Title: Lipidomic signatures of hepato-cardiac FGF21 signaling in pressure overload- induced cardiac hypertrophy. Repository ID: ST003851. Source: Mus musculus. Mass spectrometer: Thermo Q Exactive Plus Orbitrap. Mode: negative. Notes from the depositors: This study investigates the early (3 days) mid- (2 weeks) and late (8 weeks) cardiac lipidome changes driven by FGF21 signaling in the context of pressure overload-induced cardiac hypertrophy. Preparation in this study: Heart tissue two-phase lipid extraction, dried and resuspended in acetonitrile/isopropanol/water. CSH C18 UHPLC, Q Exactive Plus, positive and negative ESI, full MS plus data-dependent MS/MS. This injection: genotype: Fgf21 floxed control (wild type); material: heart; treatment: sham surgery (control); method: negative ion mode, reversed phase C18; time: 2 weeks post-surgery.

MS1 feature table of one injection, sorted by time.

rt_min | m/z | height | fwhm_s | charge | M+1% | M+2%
2.24 | 377.1646 | 2.4e5 | 6 | - | - | -
2.24 | 522.1388 | 2.3e5 | 7 | 1 | 36 | -
2.24 | 456.8332 | 1.8e5 | 6 | - | - | -
2.24 | 359.8462 | 1.3e5 | 10 | - | - | -
2.24 | 204.9396 | 1.2e5 | 10 | - | - | -
2.24 | 373.0110 | 1.1e5 | 37 | - | - | -
2.24 | 383.0155 | 1.1e5 | 10 | - | - | -
2.24 | 415.0217 | 9.4e4 | 10 | - | - | -
2.24 | 262.9952 | 9.3e4 | 25 | - | - | -
2.24 | 447.0280 | 8.9e4 | 8 | - | - | -
2.24 | 324.8948 | 8.9e4 | 12 | - | - | -
2.24 | 245.0043 | 8.7e4 | 8 | - | - | -
2.24 | 202.9388 | 8.5e4 | 11 | - | - | -
2.24 | 658.3916 | 8.3e4 | 4 | - | - | -
2.24 | 543.0469 | 7.8e4 | 9 | - | - | -
2.24 | 551.0335 | 7.8e4 | 9 | - | - | -
2.24 | 584.0522 | 7.5e4 | 7 | - | - | -
2.24 | 541.0310 | 7.5e4 | 8 | - | - | -
2.24 | 593.0435 | 7.0e4 | 8 | - | - | -
2.24 | 427.1643 | 6.9e4 | 4 | - | - | -
2.24 | 576.0927 | 6.7e4 | 5 | - | - | -
2.24 | 515.0152 | 6.7e4 | 12 | - | - | -
2.24 | 367.0204 | 6.5e4 | 11 | - | - | -
2.24 | 249.0156 | 6.3e4 | 9 | - | - | -
2.24 | 323.8852 | 6.2e4 | 8 | - | - | -
2.25 | 314.8610 | 1.1e5 | 8 | - | - | -
2.25 | 489.7886 | 9.0e4 | 8 | - | - | -
2.25 | 451.0394 | 9.0e4 | 7 | - | - | -
2.25 | 419.0329 | 8.5e4 | 10 | - | - | -
2.25 | 473.2830 | 8.2e4 | 6 | - | - | -
2.25 | 193.0861 | 8.2e4 | 6 | - | - | -
2.25 | 479.0338 | 7.4e4 | 10 | - | - | -
2.25 | 691.0684 | 7.2e4 | 4 | - | - | -
2.25 | 611.0341 | 7.1e4 | 8 | - | - | -
2.25 | 463.0227 | 6.9e4 | 38 | - | - | -
2.25 | 198.9411 | 6.8e4 | 13 | - | - | -
2.25 | 417.0172 | 6.8e4 | 29 | - | - | -
2.25 | 479.0839 | 6.5e4 | 6 | - | - | -
2.25 | 579.0279 | 6.5e4 | 11 | - | - | -
2.25 | 559.0410 | 6.3e4 | 8 | - | - | -
2.25 | 629.0251 | 6.3e4 | 12 | - | - | -
2.26 | 279.2332 | 2.3e5 | 7 | 1 | 20 | -
2.26 | 538.1338 | 1.5e5 | 6 | - | - | -
2.26 | 160.8915 | 1.4e5 | 15 | - | - | -
2.26 | 162.9976 | 8.9e4 | 8 | - | - | -
2.26 | 212.9973 | 8.5e4 | 6 | - | - | -
2.26 | 158.8919 | 7.9e4 | 15 | - | - | -
2.26 | 483.0090 | 7.2e4 | 38 | - | - | -
2.26 | 643.3996 | 7.0e4 | 4 | - | - | -
2.26 | 307.9043 | 6.9e4 | 10 | - | - | -
2.26 | 585.0563 | 6.4e4 | 6 | - | - | -
2.27 | 291.0076 | 1.3e5 | 10 | - | - | -
2.27 | 159.8927 | 1.1e5 | 22 | - | - | -
2.27 | 301.0119 | 7.7e4 | 12 | - | - | -
2.27 | 391.0025 | 7.5e4 | 13 | - | - | -
2.28 | 681.0392 | 1.0e5 | 8 | - | - | -
2.28 | 437.0234 | 8.9e4 | 10 | - | - | -
2.28 | 497.0246 | 8.5e4 | 37 | - | - | -
2.28 | 204.9886 | 6.6e4 | 38 | - | - | -
2.31 | 466.3306 | 1.1e5 | 8 | - | - | -
2.39 | 234.8196 | 9.5e4 | 34 | - | - | -
2.43 | 158.9771 | 6.9e4 | 6 | - | - | -
2.48 | 405.1745 | 1.3e5 | 6 | 1 | 22 | -
2.49 | 287.9040 | 1.2e5 | 34 | - | - | -
2.50 | 220.8868 | 1.2e5 | 7 | - | - | -
2.54 | 200.8509 | 1.5e5 | 49 | - | - | -
2.54 | 173.9251 | 8.4e4 | 31 | - | - | -
2.55 | 396.2186 | 7.0e4 | 8 | 1 | 33 | -
2.56 | 215.8454 | 1.9e5 | 46 | - | - | -
2.56 | 219.8323 | 9.8e4 | 39 | - | - | -
2.57 | 300.7846 | 9.6e4 | 45 | - | - | -
2.61 | 417.8764 | 8.3e4 | 35 | 1 | 36 | -
2.66 | 596.3942 | 2.4e5 | 9 | 1 | 29 | -
2.67 | 256.9553 | 6.6e4 | 37 | - | - | -
2.70 | 229.8613 | 7.7e4 | 37 | - | - | -
2.71 | 197.8558 | 7.9e4 | 34 | - | - | -
2.80 | 431.1901 | 6.3e4 | 6 | - | - | -
2.82 | 245.0042 | 6.6e4 | 5 | - | - | -
2.85 | 220.8868 | 2.0e5 | 3 | - | - | -
2.85 | 222.8839 | 1.8e5 | 3 | - | - | -
2.85 | 305.0233 | 8.8e4 | 16 | - | - | -
2.87 | 498.1389 | 1.4e5 | 6 | 1 | 30 | -
2.87 | 400.1565 | 1.4e5 | 5 | - | - | -
2.87 | 356.1591 | 1.1e5 | 3 | 1 | 33 | -
2.87 | 353.1645 | 1.0e5 | 6 | - | - | -
2.87 | 245.0042 | 9.1e4 | 12 | - | - | -
2.87 | 514.1335 | 7.7e4 | 5 | - | - | -
2.87 | 401.0060 | 7.5e4 | 19 | - | - | -
2.87 | 479.0338 | 6.5e4 | 16 | - | - | -
2.88 | 594.3965 | 9.3e4 | 5 | - | - | -
2.88 | 192.9885 | 9.1e4 | 12 | - | - | -
2.88 | 262.9951 | 8.7e4 | 19 | - | - | -
2.88 | 255.2331 | 8.3e4 | 9 | - | - | -
2.88 | 657.0390 | 7.9e4 | 8 | - | - | -
2.88 | 392.8385 | 7.1e4 | 17 | - | - | -
2.88 | 445.0121 | 6.5e4 | 18 | - | - | -
2.88 | 611.0341 | 6.3e4 | 17 | - | - | -
2.88 | 236.9954 | 6.3e4 | 16 | - | - | -
2.88 | 351.0091 | 1.1e5 | 19 | - | - | -
2.89 | 383.0155 | 9.3e4 | 18 | - | - | -
